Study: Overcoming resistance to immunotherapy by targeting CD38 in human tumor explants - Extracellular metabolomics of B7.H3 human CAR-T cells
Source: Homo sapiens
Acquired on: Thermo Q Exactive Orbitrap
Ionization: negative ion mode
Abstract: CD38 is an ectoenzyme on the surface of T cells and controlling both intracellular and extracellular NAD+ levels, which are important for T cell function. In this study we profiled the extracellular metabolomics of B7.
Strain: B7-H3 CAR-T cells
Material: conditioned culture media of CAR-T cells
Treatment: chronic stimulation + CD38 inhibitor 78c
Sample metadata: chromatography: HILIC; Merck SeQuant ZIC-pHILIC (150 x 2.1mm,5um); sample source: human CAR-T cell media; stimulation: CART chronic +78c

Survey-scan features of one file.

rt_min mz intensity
9.22 94.980 2.3e7
9.22 131.035 6.4e6
9.22 321.063 2.6e6
9.22 76.970 1.7e6
9.26 379.068 4.9e6
9.28 145.062 3.4e8
9.28 127.051 2.3e7
9.28 128.035 1.6e7
9.28 313.112 1.1e7
9.28 167.043 6.2e6
9.28 383.100 5.2e6
9.28 481.163 2.0e6
9.30 195.051 1.5e7
9.30 146.059 2.4e6
9.32 131.046 9.7e6
9.33 363.073 9.3e6
9.33 124.007 8.6e6
9.33 115.003 6.1e6
9.33 173.009 3.4e6
9.33 142.998 3.0e6
9.33 362.077 2.3e6
9.33 319.078 1.8e6
9.37 299.097 2.2e6
9.39 114.019 3.6e6
9.39 375.037 2.4e6
9.41 359.042 2.3e7
9.41 174.017 6.0e6
9.41 358.046 5.8e6
9.43 175.024 2.7e8
9.43 131.046 4.7e7
9.43 113.035 8.3e6
9.43 317.032 2.2e6
9.45 115.003 6.6e6
9.45 351.056 5.8e6
9.45 114.019 3.9e6
9.45 226.996 2.6e6
9.45 278.998 2.1e6
9.45 153.028 1.9e6
9.45 421.096 1.8e6
9.47 285.081 1.7e6
9.51 94.980 1.8e7
9.53 89.024 9.1e6
9.53 186.004 7.0e6
9.53 362.036 2.4e6
9.56 367.051 4.6e6
9.56 261.072 1.8e6
9.58 225.099 3.5e6
9.64 89.024 8.2e6
9.66 273.025 2.7e6
9.68 94.980 1.9e7
9.68 104.035 1.7e7
9.68 243.014 3.4e6
9.70 231.059 2.1e6
9.70 278.000 1.8e6
9.74 129.019 7.7e6
9.74 87.009 3.1e6
9.76 74.025 4.7e6
9.78 101.024 6.0e6
9.80 196.072 2.9e6
9.83 94.980 2.0e7
9.85 146.046 2.2e8
9.85 128.035 2.7e7
9.85 102.056 1.1e7
9.85 315.080 7.2e6
9.85 152.059 4.6e6
9.85 337.062 2.3e6
9.87 104.035 5.1e6
9.87 168.027 4.8e6
9.87 174.040 4.5e6
9.87 267.011 3.0e6
9.89 113.024 1.6e6
9.91 131.082 2.4e6
9.91 174.088 2.3e6
9.95 301.065 2.0e6
9.95 137.040 1.7e6
10.03 287.049 4.9e6
10.03 137.040 4.3e6
10.03 88.040 2.4e6
10.03 115.003 2.4e6
10.05 132.030 9.7e7
10.05 75.009 2.7e6
10.05 154.012 2.5e6
10.07 435.077 3.1e6
10.09 160.025 1.7e6
10.14 94.980 2.1e7
10.14 337.105 1.9e6
10.16 277.056 5.5e6
10.18 166.014 2.0e6
10.18 122.024 1.7e6
10.20 165.059 1.7e6
10.24 89.024 7.5e6
10.24 172.957 3.1e6
10.26 164.056 3.2e7
10.26 274.104 1.9e6
10.26 186.038 1.8e6
10.26 268.029 1.6e6
10.32 117.019 1.8e7
10.34 260.023 2.2e6
10.34 390.981 2.0e6
10.41 99.009 2.2e6
10.45 87.008 9.3e6
10.47 391.032 1.2e7
10.47 383.046 8.8e6
10.47 192.023 3.6e6
10.51 209.030 1.3e7
10.51 401.057 8.5e6
10.51 390.036 2.8e6
10.53 191.019 5.6e7
10.53 147.030 3.5e7
10.53 129.019 2.8e7
10.53 87.008 1.0e7
10.53 145.014 6.1e6
10.53 111.008 4.9e6
10.53 99.008 3.1e6
10.53 419.067 3.0e6
10.53 165.040 2.8e6
10.53 85.029 2.1e6
10.55 94.980 2.3e7
10.55 101.024 1.1e7
10.55 260.998 3.7e6
10.55 294.993 1.8e6
10.57 239.016 5.3e7
10.57 120.012 3.8e6
10.61 96.969 1.4e7
10.63 409.042 1.5e7
10.63 427.053 6.7e6
10.63 408.046 3.8e6
10.63 426.056 1.6e6
10.65 78.959 7.6e6
10.65 407.027 2.3e6
10.65 336.993 1.7e6
10.67 288.996 6.6e6
10.67 307.007 2.9e6
10.69 296.982 1.7e6
10.71 96.969 1.7e8
10.72 314.905 5.2e6
10.74 96.969 1.9e8
10.74 194.946 1.2e8
10.74 176.936 8.8e7
10.74 78.959 2.4e7
10.74 292.923 1.9e7
10.74 414.845 1.1e7
10.74 174.947 9.0e6
10.74 254.913 8.9e6
10.74 158.925 5.7e6
10.74 334.879 5.6e6
10.74 216.928 5.2e6
10.74 236.902 4.1e6
10.74 390.900 2.5e6
10.74 398.886 2.1e6
10.74 314.879 1.6e6
10.76 512.822 1.1e7
10.76 128.035 6.9e6
10.76 89.024 6.1e6
10.76 101.024 4.9e6
10.76 412.882 3.9e6
10.76 610.801 2.8e6
10.84 105.019 1.0e7
10.86 177.004 2.4e6
10.88 133.014 3.5e7
10.88 115.003 4.4e6
10.90 179.056 4.2e7
10.92 365.053 3.0e6
10.92 345.057 1.8e6
10.94 96.969 4.5e7
11.06 89.024 6.0e6
11.07 136.033 3.3e6
11.07 433.134 2.1e6
11.09 335.157 2.0e7
11.09 245.125 3.6e6
11.09 173.104 3.1e6
11.15 101.024 3.1e6
11.19 135.030 1.5e8
11.19 423.022 1.2e8
11.19 207.014 3.3e7
11.19 422.026 2.8e7
11.25 310.988 2.6e6
11.27 94.980 1.8e7
11.29 128.035 2.6e6
11.33 388.965 2.3e6
11.34 105.019 2.6e6
11.44 259.022 1.7e6
11.48 94.980 1.7e7
11.48 89.024 4.9e6
11.48 101.024 2.8e6
11.54 94.981 1.7e7
11.56 89.024 4.5e6
11.56 440.132 2.3e6
11.58 94.980 1.7e7
11.62 118.998 3.6e6
11.74 172.958 3.4e6
11.74 101.024 2.3e6
11.78 199.969 6.3e6
11.84 313.004 2.0e6
11.86 88.988 1.9e6
11.88 165.040 2.7e6
11.92 101.024 2.3e6
12.00 288.949 1.0e7
12.00 210.972 6.6e6
12.00 200.965 3.0e6
12.00 270.938 2.8e6
12.00 287.953 2.7e6
12.00 220.939 2.4e6
12.00 366.927 1.8e6
12.00 209.975 1.8e6
12.04 88.988 5.1e7
12.08 96.960 4.9e6
12.12 128.035 1.8e6
12.14 94.980 1.8e7
12.14 89.024 4.2e6
12.14 118.942 1.9e6
12.16 252.914 3.1e6
12.16 293.175 2.3e6
12.16 101.024 2.2e6
12.18 96.960 7.2e7
12.18 174.937 4.2e6
12.20 96.960 6.9e7
12.20 194.927 4.3e7
12.22 216.909 8.7e6
12.22 128.035 2.0e6
12.24 111.008 5.9e6
12.24 173.009 5.5e6
12.24 89.024 3.8e6
12.24 129.019 3.1e6
12.24 336.858 2.4e6
12.26 191.019 8.5e7
12.26 294.993 4.3e6
12.32 372.970 1.9e6
12.32 96.969 1.7e6
12.34 111.008 4.7e6
12.38 216.981 4.0e6
12.38 128.035 1.7e6
12.54 131.082 9.4e6
12.66 89.024 3.6e6
12.93 89.024 3.2e6
13.13 116.983 1.1e7
13.15 94.980 1.5e7
13.37 189.004 2.7e6
13.43 89.024 3.2e6
13.43 101.024 1.7e6
13.55 94.980 1.7e7
13.55 319.063 2.6e6
13.57 145.098 2.4e7
13.84 194.905 2.3e6
13.92 154.947 3.1e6
13.98 94.980 1.9e7
13.98 369.197 6.3e6
14.04 195.086 3.2e6
14.09 173.104 1.5e8
14.09 131.082 3.3e7
14.09 521.326 1.0e7
14.09 347.215 6.0e6
14.09 695.441 4.5e6
14.09 156.077 3.5e6
14.09 174.101 2.2e6
14.11 128.035 1.7e6
14.25 89.024 3.2e6
14.25 128.035 1.6e6
14.27 172.958 1.2e7
14.29 154.947 3.7e6
14.33 232.924 2.1e6
14.54 94.980 1.5e7
14.76 195.905 2.7e6
14.78 194.905 1.6e7
14.78 272.883 6.2e6
14.78 116.928 1.8e6
14.97 112.937 2.9e6
14.99 94.980 1.6e7
15.09 94.980 1.5e7
15.15 94.981 1.4e7
15.95 94.980 1.5e7
16.82 94.980 1.4e7
17.16 94.980 1.4e7
17.20 94.980 1.4e7
17.42 94.980 1.3e7
17.52 100.985 6.2e6
17.60 80.012 3.3e6
17.64 122.967 2.4e7
17.66 140.978 1.1e7
17.68 144.975 5.5e6
17.73 80.012 8.0e6
17.77 122.967 5.6e7
17.79 335.899 6.2e6
17.81 272.921 5.8e6
17.81 246.942 3.5e6
17.81 402.871 3.5e6
17.81 950.689 2.6e6
17.81 754.085 2.5e6
17.81 970.684 1.7e6
17.83 100.985 5.8e7
17.83 80.012 9.5e6
17.83 791.741 7.0e6
17.83 368.383 5.9e6
17.83 336.900 3.4e6
17.83 633.295 2.6e6
17.83 442.864 2.3e6
17.83 190.954 1.7e6
17.85 162.960 2.5e8
17.85 400.867 1.9e8
17.85 334.895 1.7e8
17.85 294.903 1.1e8
17.85 268.923 9.4e7
17.85 440.859 7.4e7
17.85 347.885 7.0e7
17.85 367.881 6.7e7
17.85 188.939 6.2e7
17.85 612.797 4.8e7
17.85 506.831 4.2e7
17.85 824.726 2.9e7
17.85 166.957 2.9e7
17.85 546.823 2.6e7
17.85 184.967 2.4e7
17.85 718.762 2.2e7
17.85 140.978 2.1e7
17.85 206.949 2.0e7
17.85 665.778 1.8e7
17.85 559.814 1.5e7
17.85 930.690 1.5e7
17.85 632.793 1.5e7
17.85 738.757 1.2e7
17.85 144.975 1.1e7
17.85 314.899 7.0e6
17.85 453.849 6.3e6
17.85 348.387 6.1e6
17.85 401.369 6.1e6
17.85 96.988 6.0e6
17.85 652.789 5.1e6
17.85 526.827 4.9e6
17.85 877.709 4.3e6
17.85 484.849 3.9e6
17.85 145.983 3.8e6
17.85 719.263 3.4e6
17.85 789.405 2.8e6
17.85 772.247 2.4e6
17.85 683.441 2.4e6
17.85 758.755 2.4e6
17.85 767.415 2.2e6
17.85 560.316 2.0e6
17.85 134.973 1.6e6
17.87 228.931 2.3e8
17.87 685.776 1.5e7
17.87 771.745 9.5e6
17.87 202.952 9.2e6
17.87 908.707 4.3e6
17.87 897.705 4.2e6
17.87 480.852 3.8e6
17.87 686.278 3.5e6
17.87 802.739 3.2e6
17.87 666.280 2.7e6
17.87 732.092 2.3e6
17.87 860.049 2.1e6
17.87 983.673 2.0e6
17.87 864.719 2.0e6
17.87 873.380 1.8e6
17.89 122.967 5.8e7
17.89 844.724 4.9e6
17.89 838.059 2.2e6
17.89 162.967 1.9e6
17.89 825.227 1.8e6
17.89 792.243 1.7e6
17.89 295.404 1.6e6
17.89 162.953 1.6e6
17.91 312.913 2.4e7
17.91 401.870 9.1e6
17.91 579.810 7.9e6
17.91 441.863 3.9e6
17.91 613.299 3.0e6
17.91 739.259 2.2e6
17.91 296.907 1.7e6
17.96 80.012 9.4e6
18.08 178.933 1.9e6
18.12 80.012 5.9e6
18.13 94.980 1.2e7
18.13 408.854 2.6e6
18.13 375.868 2.0e6
18.15 355.872 2.2e6
18.15 522.805 2.1e6
18.17 350.869 9.1e6
18.17 416.841 7.6e6
18.17 456.833 3.7e6
18.19 244.905 1.8e7
18.19 310.877 1.2e7
18.21 204.913 1.5e7
18.21 178.934 1.1e7
18.23 366.843 3.9e6
18.23 432.815 3.1e6
18.27 326.851 6.0e6
18.27 182.931 5.4e6
18.27 200.941 2.3e6
18.27 448.789 2.2e6
18.29 220.887 1.5e7
18.29 260.879 9.2e6
18.29 138.941 6.5e6
18.29 382.817 2.5e6
18.29 194.907 1.7e6
18.31 342.825 3.7e6
18.31 72.969 1.9e6
18.33 116.959 1.7e7
18.33 139.975 7.5e6
18.33 236.860 6.1e6
18.33 95.985 5.3e6
18.33 276.853 4.4e6
18.35 160.949 7.6e6
18.35 198.905 2.8e6
18.35 358.799 1.9e6
18.43 94.980 1.2e7
19.11 94.980 1.3e7
19.29 172.958 5.5e6
19.55 94.980 1.3e7
